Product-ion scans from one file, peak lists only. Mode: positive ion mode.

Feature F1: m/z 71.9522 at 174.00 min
strong (>30%): 44.0504 55.9345 55.9584 57.0567 71.9517
medium (5-30%): 40.1398 42.0342 45.0534
weak (<5%): 55.9820 55.9932 56.2227

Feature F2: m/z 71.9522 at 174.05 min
strong (>30%): 55.0540 55.9344 71.9523
medium (5-30%): 42.0337 43.0173 43.9530 44.0496 56.0517
weak (<5%): 40.2072 43.0419 44.0124 55.0742 57.3601

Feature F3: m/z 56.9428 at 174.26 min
strong (>30%): 55.9348 56.9426
medium (5-30%): 56.9649
weak (<5%): 56.0234

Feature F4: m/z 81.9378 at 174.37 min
strong (>30%): 54.0339 55.0533 67.0399

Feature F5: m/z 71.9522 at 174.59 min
strong (>30%): 56.0501 71.9515
medium (5-30%): 42.0353 44.0494 53.0374 55.0549 55.9345
weak (<5%): 42.0578 42.0666 53.0631 55.0788 55.9546 56.0769 68.0535

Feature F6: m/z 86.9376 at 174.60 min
strong (>30%): 69.9345 70.9425
medium (5-30%): 40.9709 43.0541 57.0564 69.0690 86.9337

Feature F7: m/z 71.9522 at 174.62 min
strong (>30%): 42.0339 55.9576 71.9526
medium (5-30%): 44.1983 46.7269 55.0532 55.9340 56.0491 57.0568
weak (<5%): 40.0038 44.0483

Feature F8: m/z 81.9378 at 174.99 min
strong (>30%): 40.9867 42.0335 55.9335 67.0407
medium (5-30%): 55.9453 81.9368

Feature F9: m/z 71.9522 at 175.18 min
strong (>30%): 42.0337 43.0548 55.9353 56.0499 57.0572 71.9525
medium (5-30%): 70.0644
weak (<5%): 55.0534 56.0900

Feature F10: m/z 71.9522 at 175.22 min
strong (>30%): 55.9341 57.0575 71.9513
medium (5-30%): 42.0341 43.0540 44.0495 56.0502
weak (<5%): 55.9591 70.0657

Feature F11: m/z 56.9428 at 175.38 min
strong (>30%): 56.9424
medium (5-30%): 54.9379

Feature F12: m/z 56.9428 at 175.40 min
strong (>30%): 55.9347 56.9424
medium (5-30%): 56.9640
weak (<5%): 56.0489 56.0613

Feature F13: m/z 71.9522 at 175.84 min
strong (>30%): 42.0333 44.0502 55.9346 57.0571 71.9520
medium (5-30%): 43.0548 55.0552 55.9572 56.0480
weak (<5%): 64.7504

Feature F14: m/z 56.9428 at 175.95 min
strong (>30%): 55.9346 56.9425
medium (5-30%): 56.0503 56.9655

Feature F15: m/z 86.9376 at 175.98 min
strong (>30%): 69.9336 70.9413 86.9366
medium (5-30%): 40.9699 43.0557 56.9421 58.0643 58.9543

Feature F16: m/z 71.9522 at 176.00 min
strong (>30%): 55.9579 71.9521
medium (5-30%): 42.0334 44.0503 55.0531 55.9342 56.0497 57.0574
weak (<5%): 44.0745 55.9832

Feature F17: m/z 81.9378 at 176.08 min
strong (>30%): 41.0387 55.0416
medium (5-30%): 55.0621

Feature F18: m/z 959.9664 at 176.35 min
strong (>30%): 886.5026 959.9559
medium (5-30%): 545.2100

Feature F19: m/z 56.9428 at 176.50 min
strong (>30%): 55.9344 56.9422
medium (5-30%): 56.9652
weak (<5%): 56.0465

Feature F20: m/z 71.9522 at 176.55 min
strong (>30%): 42.0336 57.0576 71.9511
medium (5-30%): 53.0382 55.9350 55.9569
weak (<5%): 42.0544 44.0505 57.0859

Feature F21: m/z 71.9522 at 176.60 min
strong (>30%): 71.9526
medium (5-30%): 42.0344 44.0499 55.9358 55.9565 57.0570
weak (<5%): 55.0555 56.1159 57.0795

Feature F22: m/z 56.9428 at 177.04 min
strong (>30%): 56.9420
medium (5-30%): 42.0352

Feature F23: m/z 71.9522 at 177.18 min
strong (>30%): 55.0544 71.9520
medium (5-30%): 42.0335
weak (<5%): 42.0597 44.0136 55.0843 55.9348 56.0486 57.0557 60.9750 70.0628

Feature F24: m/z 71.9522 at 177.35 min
strong (>30%): 55.0551 56.0492 57.0571 71.9524
medium (5-30%): 43.0534 44.0496 53.0387 55.9357 55.9577
weak (<5%): 44.0736 55.0891 55.9789

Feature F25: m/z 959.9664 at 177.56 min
strong (>30%): 959.9641
medium (5-30%): 867.5316
weak (<5%): 54.2046

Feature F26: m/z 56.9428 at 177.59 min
strong (>30%): 55.9344
medium (5-30%): 56.9425 56.9648
weak (<5%): 56.0588 57.0482 57.0800

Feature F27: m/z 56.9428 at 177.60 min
strong (>30%): 56.9418
medium (5-30%): 41.0265
weak (<5%): 41.0386

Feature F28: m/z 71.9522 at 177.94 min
strong (>30%): 55.9354 71.9518
medium (5-30%): 42.0336 43.9525 55.0531 55.9558 56.0492 56.2098 57.0588
weak (<5%): 44.2341 55.1716 56.2323 56.3219

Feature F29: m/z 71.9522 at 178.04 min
strong (>30%): 44.0502 55.9339 71.9516
medium (5-30%): 55.0531 55.9555
weak (<5%): 40.2203 42.0345 55.0973

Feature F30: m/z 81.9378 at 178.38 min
strong (>30%): 50.9884 53.9392 55.9339 67.0396 79.0546
medium (5-30%): 51.0026 63.9777 79.0805

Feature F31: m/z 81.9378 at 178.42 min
strong (>30%): 54.0325 55.9340 67.0425 79.9418

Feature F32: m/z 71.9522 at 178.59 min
strong (>30%): 44.0487 55.9343 56.0497 57.0569 71.9514
medium (5-30%): 40.0954 40.1603 42.0333 55.0545
weak (<5%): 40.0800 40.3808 55.9588 56.0804

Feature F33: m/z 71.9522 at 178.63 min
strong (>30%): 44.0500 53.0389 55.9339 56.0488 71.9515
medium (5-30%): 47.6580 55.0554 55.5300 55.9551 57.0567 60.9846 70.0629

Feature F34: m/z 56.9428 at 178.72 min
strong (>30%): 55.9347 56.9425
medium (5-30%): 56.9651
weak (<5%): 56.0496

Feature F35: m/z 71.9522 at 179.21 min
strong (>30%): 55.0557 55.9347 55.9573 56.0505 57.0581 71.9524
medium (5-30%): 40.9878 42.0326 69.9366
weak (<5%): 57.0891

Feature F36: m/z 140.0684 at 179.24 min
strong (>30%): 54.9472 83.9303 96.0782
medium (5-30%): 43.0373 51.9405 53.9385 67.9362 81.0549 95.9733 96.9264 98.9352 140.0676
weak (<5%): 65.9393 79.9542

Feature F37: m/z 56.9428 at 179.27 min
strong (>30%): 56.9422
medium (5-30%): 42.0331

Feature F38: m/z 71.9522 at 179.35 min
strong (>30%): 44.0498 57.0571 71.9522
medium (5-30%): 42.0353 43.0169 55.0533 55.9344 55.9573 56.0499 70.0649
weak (<5%): 44.0770 56.0817 70.0984 70.2417

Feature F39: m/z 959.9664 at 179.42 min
strong (>30%): 959.9600
medium (5-30%): 377.2435 488.1975
weak (<5%): 905.5811

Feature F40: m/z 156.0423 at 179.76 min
strong (>30%): 56.9641 67.9350 68.9355 72.9868 140.0251
medium (5-30%): 113.1148 114.9465 123.8956 128.1155 141.0741

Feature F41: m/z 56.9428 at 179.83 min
strong (>30%): 56.9424
medium (5-30%): 42.0349

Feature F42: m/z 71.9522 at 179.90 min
strong (>30%): 55.0538 71.9519
medium (5-30%): 41.0263 44.0504 55.9555 56.0508 57.0573
weak (<5%): 41.0566 42.0350 43.9525 55.9363 56.0722

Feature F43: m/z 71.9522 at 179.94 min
strong (>30%): 42.0351 55.9346 56.0492 57.0572 71.9515
medium (5-30%): 40.0855 40.4094 44.0494 55.9082
weak (<5%): 44.1119 55.0167 55.9642 56.4527 63.5697

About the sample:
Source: Homo sapiens
MS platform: 6545 Q-TOF LC/MS
Dose: 05 uL injection
Title: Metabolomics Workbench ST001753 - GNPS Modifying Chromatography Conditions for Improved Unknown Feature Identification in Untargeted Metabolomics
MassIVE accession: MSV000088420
